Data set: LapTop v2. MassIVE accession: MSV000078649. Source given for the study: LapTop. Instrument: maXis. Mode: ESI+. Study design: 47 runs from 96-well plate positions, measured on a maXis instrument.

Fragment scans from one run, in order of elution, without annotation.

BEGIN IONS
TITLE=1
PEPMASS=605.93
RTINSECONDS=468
265.96 100
604.41 81
226.98 78
158.97 74
603.41 71
200.96 68
467.33 58
135.01 55
197.98 55
252.88 52
366.14 47
226.95 45
364.83 44
128.96 43
129.99 43
422.80 43
479.47 43
215.16 42
END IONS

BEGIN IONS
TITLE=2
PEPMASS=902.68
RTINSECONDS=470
902.64 100
226.95 96
362.93 63
430.91 35
129.99 28
498.90 24
566.90 23
900.81 20
838.64 20
838.68 20
514.80 18
531.08 18
869.14 18
158.97 17
265.96 17
310.99 16
227.95 16
76.95 16
END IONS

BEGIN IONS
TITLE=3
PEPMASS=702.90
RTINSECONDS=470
226.95 100
158.97 48
227.96 25
417.26 18
362.92 16
352.81 15
381.34 15
171.02 14
459.31 14
575.16 14
429.31 14
79.47 13
118.97 13
145.95 13
301.21 13
355.05 13
129.98 13
311.26 13
END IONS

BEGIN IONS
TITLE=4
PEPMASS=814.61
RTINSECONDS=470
814.57 100
226.96 33
265.96 14
362.93 14
814.72 13
401.95 12
609.92 12
636.58 12
811.12 12
758.67 12
621.89 11
220.33 11
654.60 11
814.65 11
184.07 11
121.11 10
725.49 10
404.90 10
END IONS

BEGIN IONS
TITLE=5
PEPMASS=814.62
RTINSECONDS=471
814.57 100
226.95 23
362.93 22
296.73 19
608.30 19
329.22 18
244.17 18
445.96 18
778.56 18
811.75 18
634.88 17
785.54 17
812.55 17
177.12 17
263.14 17
338.11 17
384.00 17
469.91 17
END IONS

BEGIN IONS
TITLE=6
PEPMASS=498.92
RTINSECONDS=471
226.95 100
158.96 48
429.69 16
227.95 15
497.30 15
433.13 13
497.22 13
78.70 12
96.82 11
326.08 10
63.43 10
90.98 10
160.98 10
454.78 9
320.85 9
126.17 9
496.28 9
474.16 9
END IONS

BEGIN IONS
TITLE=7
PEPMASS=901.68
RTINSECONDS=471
901.63 100
226.95 41
430.92 25
901.94 24
362.93 23
158.96 21
498.90 17
563.85 16
128.69 16
634.87 16
582.13 14
702.86 14
267.96 13
129.99 12
267.01 12
171.47 12
271.00 12
476.18 12
END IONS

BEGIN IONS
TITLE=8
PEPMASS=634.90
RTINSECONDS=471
226.95 100
362.93 26
158.96 19
610.10 18
609.41 17
265.96 16
294.93 13
227.95 12
63.20 9
431.92 9
566.38 9
107.64 9
128.13 9
92.53 9
315.23 9
292.93 8
267.06 8
364.93 8
END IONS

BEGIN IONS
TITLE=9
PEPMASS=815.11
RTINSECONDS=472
815.07 100
226.95 22
813.57 18
265.96 15
636.59 14
812.56 14
430.92 13
362.92 12
761.87 12
609.81 10
266.96 10
341.02 10
815.17 10
184.07 10
353.06 10
781.57 10
630.47 9
655.60 9
END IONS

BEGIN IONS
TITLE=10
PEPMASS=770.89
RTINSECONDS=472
226.95 100
430.91 50
362.93 45
770.61 28
566.89 25
498.90 22
158.96 19
294.94 18
265.97 17
311.19 16
195.00 16
226.99 16
768.26 16
90.93 16
197.98 15
227.97 15
81.46 14
766.70 14
END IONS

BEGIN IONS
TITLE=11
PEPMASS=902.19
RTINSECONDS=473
902.13 100
226.95 44
362.92 24
430.90 16
265.97 15
401.94 13
634.88 12
498.89 11
770.84 11
431.92 10
902.44 10
233.13 10
505.24 10
365.15 9
226.91 9
838.83 9
842.84 9
543.39 8
END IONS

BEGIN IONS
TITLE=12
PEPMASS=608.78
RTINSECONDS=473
609.08 100
608.75 65
226.95 21
158.96 17
336.92 15
265.95 14
129.99 13
608.49 10
69.70 9
184.89 8
362.92 8
572.41 8
227.95 8
609.16 8
226.99 7
605.46 7
130.98 7
608.97 7
END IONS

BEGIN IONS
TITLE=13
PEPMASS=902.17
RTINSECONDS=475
902.13 100
226.96 60
362.92 31
566.89 25
430.91 13
838.85 12
900.60 11
793.93 11
469.94 10
838.63 10
901.86 10
239.27 10
899.69 10
150.10 9
681.82 9
821.62 9
119.74 9
902.38 9
END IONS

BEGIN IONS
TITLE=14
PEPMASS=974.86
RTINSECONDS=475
226.95 100
294.94 24
430.91 23
362.93 22
158.96 21
265.96 17
129.99 15
401.93 14
117.54 13
422.87 12
363.04 11
577.18 11
974.64 11
318.57 11
208.44 10
235.91 10
388.85 10
247.05 10
END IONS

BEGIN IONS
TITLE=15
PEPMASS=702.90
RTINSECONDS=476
226.95 100
158.96 43
362.93 34
430.91 33
365.14 25
294.94 13
210.49 10
228.76 9
160.13 9
100.84 9
226.98 8
197.99 8
393.22 8
427.85 8
641.16 8
114.01 8
460.79 8
195.00 8
END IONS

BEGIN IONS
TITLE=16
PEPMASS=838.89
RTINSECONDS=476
226.95 100
158.96 35
294.94 21
430.91 15
362.93 15
838.63 13
839.08 12
498.91 11
81.92 10
233.05 9
148.34 9
227.95 9
503.22 9
199.78 8
208.71 8
838.80 8
106.10 8
159.00 8
END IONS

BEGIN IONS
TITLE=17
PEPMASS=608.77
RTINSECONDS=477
608.75 100
609.09 70
226.95 24
265.96 18
129.99 12
197.98 9
336.93 8
269.00 8
158.97 7
500.93 7
608.48 7
608.88 7
135.21 7
200.97 7
355.08 7
132.99 7
170.04 7
200.95 7
END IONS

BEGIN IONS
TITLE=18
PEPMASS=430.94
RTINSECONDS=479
226.95 100
158.96 48
283.15 17
429.32 16
311.31 14
228.98 14
184.89 13
90.98 13
161.02 13
252.88 13
163.16 12
428.23 11
139.25 11
371.17 11
158.59 11
133.98 10
233.00 10
300.12 10
END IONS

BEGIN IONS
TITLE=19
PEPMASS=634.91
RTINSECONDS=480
226.95 100
158.96 31
609.41 22
609.08 16
362.92 16
430.92 13
227.95 12
347.22 10
294.95 10
608.77 9
129.98 8
434.44 7
81.59 7
610.42 7
59.81 7
136.95 7
250.26 7
50.54 7
END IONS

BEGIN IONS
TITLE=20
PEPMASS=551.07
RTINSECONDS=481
551.05 100
550.70 44
551.38 39
532.04 12
550.79 11
336.80 11
192.19 10
213.97 10
226.95 10
414.27 10
498.57 10
199.09 9
241.38 9
548.63 9
549.22 9
197.99 9
314.88 9
548.76 9
END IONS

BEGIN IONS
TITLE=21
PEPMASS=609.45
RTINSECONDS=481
609.09 100
265.96 39
609.42 36
609.75 24
158.96 16
266.96 14
226.95 14
576.38 12
267.15 11
579.99 10
609.83 10
291.89 10
148.59 9
283.26 9
339.96 9
284.26 9
197.97 9
351.94 9
END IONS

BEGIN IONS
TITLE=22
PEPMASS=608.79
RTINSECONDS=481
608.75 100
609.09 95
226.95 10
608.96 8
197.11 7
608.42 7
265.97 6
197.97 6
200.95 6
129.99 5
135.00 5
158.96 5
365.14 5
608.49 5
323.03 5
606.16 5
560.06 4
362.93 4
END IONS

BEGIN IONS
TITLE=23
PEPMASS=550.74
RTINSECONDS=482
550.71 100
551.05 83
550.88 18
317.16 18
550.63 17
333.94 16
247.17 15
278.96 15
197.98 14
550.57 14
244.88 13
147.00 13
349.24 13
82.10 13
129.98 12
435.20 12
242.92 12
550.82 12
END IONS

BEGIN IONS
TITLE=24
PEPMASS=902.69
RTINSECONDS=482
902.63 100
226.95 54
362.93 36
430.91 27
702.85 24
216.92 19
294.94 19
498.90 17
46.92 16
634.87 15
427.88 14
115.11 14
366.15 13
695.98 13
158.96 13
694.85 13
431.93 12
158.15 12
END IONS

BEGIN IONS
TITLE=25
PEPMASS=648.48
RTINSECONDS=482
648.10 100
648.44 92
226.95 69
239.12 39
243.94 37
645.47 36
265.97 32
555.41 30
646.51 30
174.95 28
616.50 27
317.86 25
646.44 25
407.31 24
580.16 23
631.38 23
648.77 23
197.08 22
END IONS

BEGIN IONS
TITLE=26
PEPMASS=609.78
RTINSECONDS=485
609.42 100
609.75 63
158.96 27
607.94 26
329.21 23
270.99 23
610.09 22
200.95 21
605.51 19
244.92 18
434.21 17
607.41 17
609.98 17
250.16 17
226.95 15
606.40 15
231.14 15
607.68 15
END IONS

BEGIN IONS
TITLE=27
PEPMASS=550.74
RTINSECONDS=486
551.04 100
550.71 68
550.62 16
315.22 11
515.44 11
548.99 10
320.23 9
205.04 8
485.25 8
534.49 8
547.07 8
197.02 8
214.99 8
56.94 8
238.00 8
269.07 8
226.95 8
306.81 8
END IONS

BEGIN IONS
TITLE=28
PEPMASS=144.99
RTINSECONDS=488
131.96 100
103.96 90
133.96 90
121.97 61
105.95 43
123.96 17
47.38 13
88.89 10
101.74 9
76.91 9
132.96 9
45.59 9
61.46 8
82.32 8
105.68 8
134.96 8
95.13 8
105.77 8
END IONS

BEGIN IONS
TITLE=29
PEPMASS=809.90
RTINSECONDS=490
226.95 100
265.96 65
362.92 50
401.95 42
809.61 42
430.92 37
537.92 36
365.97 33
797.15 31
809.66 30
772.78 30
810.05 29
320.86 28
315.14 27
795.95 27
138.58 27
159.13 27
282.97 27
END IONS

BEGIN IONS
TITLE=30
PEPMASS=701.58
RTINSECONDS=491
226.95 100
362.93 30
227.95 26
158.96 15
430.91 15
197.98 14
697.52 14
207.89 11
698.56 11
498.89 11
701.61 11
226.59 9
466.28 9
455.25 9
697.61 9
130.00 8
294.93 8
616.41 8
END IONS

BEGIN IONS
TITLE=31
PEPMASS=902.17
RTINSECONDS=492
902.13 100
226.95 28
430.92 25
634.87 20
362.93 19
770.84 13
702.85 13
294.93 12
566.89 12
899.68 12
898.71 12
430.96 11
265.96 11
413.29 10
497.40 10
447.89 9
867.62 9
899.63 9
END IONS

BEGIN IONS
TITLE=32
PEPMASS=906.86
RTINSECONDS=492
226.95 100
362.93 71
430.91 64
902.15 43
902.63 39
903.14 35
566.89 28
216.93 27
401.94 27
129.99 25
702.86 23
267.97 21
88.08 21
158.97 20
903.87 18
516.43 17
283.25 16
787.88 16
END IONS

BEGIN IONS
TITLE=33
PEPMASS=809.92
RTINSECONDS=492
265.96 100
226.95 86
809.65 78
401.93 61
197.97 45
809.54 39
55.37 35
495.74 34
264.15 34
807.61 34
362.92 33
430.91 33
702.86 33
257.99 31
471.93 30
115.07 28
214.16 28
270.98 28
END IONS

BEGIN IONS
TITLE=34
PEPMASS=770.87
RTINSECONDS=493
226.95 100
430.91 32
362.93 26
294.94 21
566.89 15
744.46 14
92.71 14
401.94 14
265.97 13
227.95 13
768.53 12
769.35 11
226.99 11
292.92 11
453.89 11
768.57 11
86.43 11
637.46 11
END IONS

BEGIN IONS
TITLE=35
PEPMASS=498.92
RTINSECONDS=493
226.95 100
158.96 46
184.89 14
227.95 13
112.81 13
191.17 13
149.53 12
230.92 12
308.05 12
387.02 11
265.96 11
180.43 11
252.88 11
46.73 10
204.78 10
228.96 10
325.23 10
278.95 10
END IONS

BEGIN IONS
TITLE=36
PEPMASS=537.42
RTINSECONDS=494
537.39 100
129.99 12
535.46 10
76.39 8
151.97 8
537.33 8
79.18 7
162.94 7
200.95 7
265.96 7
370.21 7
252.88 6
128.96 6
300.20 6
464.76 6
158.96 6
343.21 6
277.46 6
END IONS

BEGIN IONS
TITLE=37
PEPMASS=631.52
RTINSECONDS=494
226.95 100
158.96 61
362.92 42
631.48 36
609.41 29
608.75 27
561.46 20
430.91 19
609.10 19
628.15 18
631.54 18
227.95 17
629.46 17
629.94 17
628.77 16
219.92 16
585.33 15
609.74 15
END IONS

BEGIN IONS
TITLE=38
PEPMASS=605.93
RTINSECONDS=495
537.39 100
265.96 93
226.95 68
158.97 49
365.14 38
538.40 34
336.93 30
200.95 24
604.06 23
594.30 22
603.48 22
233.21 21
298.03 21
85.85 20
213.11 20
129.93 19
148.00 19
542.19 19
END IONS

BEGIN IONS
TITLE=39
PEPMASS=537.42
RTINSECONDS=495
537.40 100
129.99 7
512.04 5
197.98 5
492.97 5
158.08 5
369.21 5
535.19 5
129.82 5
108.73 4
184.98 4
463.70 4
290.34 4
90.08 4
313.84 4
329.80 4
364.77 4
371.19 4
END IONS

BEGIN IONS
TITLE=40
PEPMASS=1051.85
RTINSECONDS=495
537.40 100
538.40 42
226.95 20
265.97 15
539.40 11
540.39 10
216.92 9
129.98 9
537.92 8
527.31 7
306.94 6
520.88 6
430.91 6
269.77 6
392.88 6
396.49 5
133.00 5
181.12 5
END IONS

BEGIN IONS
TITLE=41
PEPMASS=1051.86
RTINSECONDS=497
537.39 100
538.40 34
539.40 13
158.96 7
226.95 7
265.96 7
227.96 4
540.40 3
430.91 3
200.95 3
922.17 3
537.26 3
216.92 3
101.39 2
538.50 2
570.00 2
538.32 2
344.89 2
END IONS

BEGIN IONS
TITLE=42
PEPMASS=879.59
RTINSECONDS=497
365.14 100
226.95 23
537.39 23
265.96 21
158.96 18
776.53 13
129.99 10
822.06 10
538.40 9
815.06 9
879.60 8
366.14 8
401.94 8
879.49 7
205.57 7
333.96 7
537.44 6
718.54 6
END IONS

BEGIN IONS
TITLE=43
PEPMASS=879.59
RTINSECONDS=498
365.13 100
226.95 42
537.40 28
366.14 23
879.61 20
879.74 16
367.15 12
265.96 12
129.99 11
362.92 11
539.38 11
158.96 10
243.10 10
401.94 10
226.56 9
541.03 9
341.92 9
336.01 8
END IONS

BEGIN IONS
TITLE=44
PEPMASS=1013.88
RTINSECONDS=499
226.95 100
537.39 49
430.91 40
469.94 36
498.87 31
200.95 29
265.97 28
243.94 24
554.36 22
158.96 21
1011.71 21
76.94 20
937.29 20
336.99 19
354.06 19
401.95 19
470.00 19
702.88 19
END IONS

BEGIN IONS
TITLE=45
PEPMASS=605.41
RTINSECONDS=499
537.40 100
538.40 43
265.96 18
603.43 18
226.95 15
158.97 13
266.97 10
129.99 9
401.94 9
539.39 9
605.48 8
481.38 8
605.37 8
336.92 8
593.09 7
540.39 7
167.62 7
179.18 6
END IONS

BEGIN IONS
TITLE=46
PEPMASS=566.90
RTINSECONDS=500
226.95 100
158.96 41
362.92 26
294.95 17
237.14 15
123.12 12
565.39 12
564.92 12
311.22 11
107.16 11
177.68 11
301.22 11
414.37 10
157.39 10
236.99 10
509.35 10
129.99 9
174.25 9
END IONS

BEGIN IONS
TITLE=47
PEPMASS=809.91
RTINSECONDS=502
537.39 100
226.95 92
265.96 63
401.93 51
809.59 49
362.93 44
469.92 39
430.91 38
197.98 34
380.75 30
648.13 30
809.65 29
538.39 28
166.06 26
405.00 25
600.88 24
129.99 24
142.68 24
END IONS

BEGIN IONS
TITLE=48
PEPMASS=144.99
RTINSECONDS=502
131.96 100
103.96 89
121.97 86
105.95 73
133.96 51
123.97 39
108.23 16
90.34 15
77.51 14
68.61 14
70.99 13
132.97 13
73.56 12
57.82 11
103.85 11
109.11 11
80.45 11
104.95 10
END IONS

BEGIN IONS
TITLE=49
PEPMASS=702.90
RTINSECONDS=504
226.95 100
362.93 24
430.91 22
158.96 22
700.48 10
321.87 10
197.97 10
702.53 9
129.99 9
700.53 8
381.73 8
498.98 8
498.52 8
703.05 7
67.19 7
294.94 7
609.09 7
342.18 7
END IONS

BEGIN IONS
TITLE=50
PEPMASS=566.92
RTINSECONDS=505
226.95 100
158.96 54
362.93 22
265.96 14
137.27 11
304.81 9
190.02 9
229.09 9
49.54 9
430.92 9
159.97 8
310.11 8
111.02 8
140.97 8
231.09 8
295.01 8
565.04 8
529.01 8
END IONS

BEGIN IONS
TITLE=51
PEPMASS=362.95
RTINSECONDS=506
158.96 100
226.95 68
361.23 27
360.23 22
260.14 21
252.12 20
254.11 18
97.09 18
156.98 18
90.98 17
206.16 17
206.31 17
243.11 17
363.24 17
129.99 16
363.33 15
55.67 15
208.03 15
END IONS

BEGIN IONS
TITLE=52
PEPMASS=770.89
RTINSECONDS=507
226.95 100
430.91 52
362.93 49
158.96 17
294.94 17
184.07 16
498.89 16
770.84 16
265.96 15
215.15 15
767.57 15
767.63 14
387.29 14
770.63 13
216.58 13
90.98 12
128.87 12
483.19 12
END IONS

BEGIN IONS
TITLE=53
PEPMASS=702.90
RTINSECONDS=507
226.95 100
430.91 25
158.96 20
265.97 20
703.01 16
362.93 13
304.97 11
129.99 11
700.48 10
358.23 10
485.77 9
439.13 9
686.13 9
156.12 9
429.86 9
647.79 9
162.50 9
363.93 8
END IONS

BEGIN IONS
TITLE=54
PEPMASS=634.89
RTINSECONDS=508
226.95 100
158.96 67
634.93 46
362.93 27
265.96 25
364.94 20
337.12 19
632.50 19
609.07 16
631.51 15
61.77 14
347.22 13
284.18 13
367.08 13
604.41 13
632.43 13
87.01 12
303.94 12
END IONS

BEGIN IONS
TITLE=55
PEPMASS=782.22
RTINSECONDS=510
782.19 100
226.95 60
782.55 37
780.55 32
779.69 30
780.61 28
779.62 25
782.28 25
217.38 22
372.92 22
210.96 21
779.50 21
430.92 20
771.88 20
557.88 19
728.13 19
330.88 18
768.76 18
END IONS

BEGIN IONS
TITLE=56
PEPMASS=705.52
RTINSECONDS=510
226.95 100
430.92 29
705.81 29
362.93 23
705.48 21
703.51 19
265.96 19
704.00 16
158.96 13
702.47 12
702.21 11
365.16 10
431.91 10
154.24 9
705.54 9
611.39 9
673.85 9
652.19 9
END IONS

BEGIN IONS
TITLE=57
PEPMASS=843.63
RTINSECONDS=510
843.59 100
226.95 16
265.96 14
362.92 12
197.97 10
840.68 10
839.63 10
674.89 9
469.93 9
841.64 8
567.33 8
140.12 8
802.22 8
199.76 8
840.53 7
840.78 7
258.98 7
701.85 7
END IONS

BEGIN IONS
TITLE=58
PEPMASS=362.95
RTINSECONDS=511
158.96 100
226.95 56
360.23 24
363.24 17
147.77 16
322.29 16
207.03 16
113.26 15
361.23 13
109.57 13
142.99 12
49.53 12
100.94 12
287.15 12
348.24 12
90.97 11
209.10 11
213.98 11
END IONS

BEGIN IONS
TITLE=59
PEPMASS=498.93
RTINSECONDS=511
226.95 100
158.97 70
362.93 16
158.99 15
363.63 14
102.31 12
50.51 12
109.44 12
151.96 12
227.96 12
206.10 11
499.28 11
365.16 11
109.12 11
223.36 11
456.30 11
457.10 11
113.55 10
END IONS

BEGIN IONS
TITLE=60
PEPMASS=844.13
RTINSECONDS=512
844.09 100
226.95 46
265.96 30
401.95 15
430.91 15
469.93 15
362.93 13
420.91 13
394.95 11
129.99 10
841.67 10
843.76 10
265.21 10
842.23 10
841.91 10
829.79 9
394.55 9
741.02 9
END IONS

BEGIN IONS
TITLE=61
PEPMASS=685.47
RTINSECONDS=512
685.43 100
226.95 20
467.97 18
683.43 18
313.19 17
122.89 16
619.53 16
181.08 15
362.92 15
603.39 15
475.30 14
429.25 14
371.67 14
443.04 14
127.73 13
573.91 13
682.56 13
52.19 13
END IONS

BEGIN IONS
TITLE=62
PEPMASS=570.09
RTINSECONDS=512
570.39 100
570.06 69
226.95 56
158.96 30
362.93 18
363.93 12
566.61 12
224.07 12
265.97 12
294.98 11
470.41 11
570.25 11
228.96 10
503.21 10
308.15 10
79.16 10
227.95 10
231.06 10
END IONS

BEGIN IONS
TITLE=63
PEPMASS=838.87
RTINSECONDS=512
226.95 100
362.92 34
158.96 33
430.91 23
835.57 14
498.90 14
217.06 11
415.27 11
836.09 11
412.86 11
135.26 10
328.47 10
216.93 9
227.95 9
313.04 9
334.94 9
497.46 9
737.15 9
END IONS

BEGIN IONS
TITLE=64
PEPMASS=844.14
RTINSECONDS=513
844.09 100
265.96 12
226.95 11
362.93 9
430.91 9
158.96 9
844.35 8
294.94 8
469.93 7
181.67 7
266.96 7
371.22 7
498.91 7
841.77 7
544.40 7
844.48 6
179.01 6
327.09 6
END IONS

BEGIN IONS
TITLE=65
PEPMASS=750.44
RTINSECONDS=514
709.38 100
710.38 89
711.38 69
685.44 31
712.38 30
693.35 24
226.95 21
265.96 19
695.34 18
654.33 17
713.46 16
333.07 16
686.42 16
521.23 15
219.10 14
724.84 14
748.18 14
271.06 14
END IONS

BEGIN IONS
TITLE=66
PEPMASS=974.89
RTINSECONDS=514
226.95 100
430.91 61
498.90 47
537.92 35
265.96 34
971.74 28
972.74 24
702.85 23
566.89 22
362.93 22
431.91 19
906.82 19
134.06 17
971.70 17
158.97 16
311.93 16
854.25 16
83.70 16
END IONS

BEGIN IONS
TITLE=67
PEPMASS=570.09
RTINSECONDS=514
570.39 100
570.06 86
226.95 61
158.96 49
566.57 11
567.89 11
570.22 11
570.27 10
530.07 10
295.01 10
159.00 10
217.08 10
287.00 10
570.14 10
439.26 9
73.59 9
129.99 9
491.82 9
END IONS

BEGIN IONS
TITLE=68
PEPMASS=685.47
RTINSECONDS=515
685.43 100
377.20 2
619.57 2
263.03 2
679.41 1
130.99 1
568.27 1
68.80 1
617.44 1
401.95 1
461.30 1
63.22 1
215.08 1
424.84 1
620.54 1
176.99 1
301.21 1
326.83 1
END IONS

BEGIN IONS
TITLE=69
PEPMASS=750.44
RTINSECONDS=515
709.38 100
711.39 50
710.38 44
685.43 19
712.39 17
693.35 16
694.35 15
331.14 11
653.30 10
251.09 10
332.15 10
487.19 10
447.16 9
655.32 9
387.22 8
619.41 8
315.07 8
677.33 8
END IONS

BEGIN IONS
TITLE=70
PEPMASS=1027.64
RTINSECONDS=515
365.13 100
366.14 38
226.95 32
685.44 25
265.96 14
430.91 11
401.94 11
367.14 8
363.22 8
158.97 7
362.25 7
285.04 7
129.09 7
362.92 7
151.51 6
351.04 6
243.95 6
686.44 6
END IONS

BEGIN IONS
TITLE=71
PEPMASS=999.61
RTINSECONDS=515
337.10 100
685.44 28
338.11 22
226.95 18
265.95 18
997.71 13
335.19 13
362.93 13
692.82 12
339.12 12
168.43 9
304.98 9
490.89 9
177.05 8
337.05 8
999.73 8
70.74 8
431.93 8
END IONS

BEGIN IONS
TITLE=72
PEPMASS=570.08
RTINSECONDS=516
570.06 100
570.39 82
226.95 26
158.96 24
265.96 22
362.92 20
570.45 16
228.95 13
230.01 10
430.90 9
272.20 9
569.70 9
195.02 9
569.74 9
228.21 9
547.53 8
259.11 8
95.69 8
END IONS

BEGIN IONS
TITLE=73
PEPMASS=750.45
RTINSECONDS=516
709.38 100
710.39 68
711.38 37
693.35 26
712.39 22
685.44 16
713.39 13
695.35 12
655.32 12
331.15 11
387.21 11
694.35 9
487.19 8
226.95 8
334.07 8
219.09 8
431.11 7
449.13 7
END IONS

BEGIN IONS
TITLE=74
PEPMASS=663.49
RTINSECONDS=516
495.26 100
439.20 83
327.08 61
496.27 35
384.14 35
551.33 31
383.14 26
607.39 25
552.33 24
608.40 22
226.95 18
265.96 18
158.96 18
440.21 16
663.54 15
147.12 14
139.19 14
327.12 14
END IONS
